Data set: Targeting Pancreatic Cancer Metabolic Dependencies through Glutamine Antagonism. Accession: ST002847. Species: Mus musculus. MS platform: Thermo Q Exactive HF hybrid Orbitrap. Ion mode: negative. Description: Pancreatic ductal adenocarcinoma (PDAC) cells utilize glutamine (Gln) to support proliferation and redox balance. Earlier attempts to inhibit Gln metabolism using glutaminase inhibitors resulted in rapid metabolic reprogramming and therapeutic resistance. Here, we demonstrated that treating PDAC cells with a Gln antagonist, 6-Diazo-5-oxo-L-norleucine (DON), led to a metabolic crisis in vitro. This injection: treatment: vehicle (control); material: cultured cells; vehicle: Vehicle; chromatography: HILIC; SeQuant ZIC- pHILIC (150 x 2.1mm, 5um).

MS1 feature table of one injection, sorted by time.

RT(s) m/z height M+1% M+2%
711 78.0587 6.2e4 - -
711 487.9385 5.7e4 - -
711 147.0152 5.4e4 - -
711 195.0292 5.0e4 - -
711 121.9608 4.9e4 - -
711 78.0577 4.8e4 - -
711 359.0433 4.7e4 - -
711 121.9831 3.9e4 - -
711 343.0753 3.6e4 - -
711 122.0040 3.4e4 - -
711 281.9831 2.8e4 - -
711 129.0308 2.7e4 - -
713 321.0938 1.4e5 - -
713 266.9390 1.4e5 - -
713 151.0550 9.9e4 - -
713 280.0194 9.3e4 - -
713 121.9640 8.1e4 - -
713 205.0707 3.3e4 - -
713 145.0501 3.0e4 - -
713 175.0235 2.9e4 - -
713 322.0717 2.6e4 - -
713 78.0753 2.6e4 - -
713 143.1068 2.5e4 - -
714 78.0820 8.1e4 - -
714 121.9867 7.5e4 - -
714 188.0667 4.8e4 - -
714 189.0394 3.2e4 - -
714 165.9785 2.8e4 - -
714 184.0006 2.7e4 - -
714 121.9964 2.6e4 - -
714 96.9852 2.6e4 - -
714 78.9455 2.5e4 - -
714 226.8006 2.5e4 - -
714 264.1079 2.5e4 - -
715 157.1225 5.3e4 - -
715 78.9705 4.9e4 - -
715 208.0194 4.1e4 - -
715 247.0925 3.7e4 - -
715 114.9007 3.5e4 - -
715 78.0477 2.8e4 - -
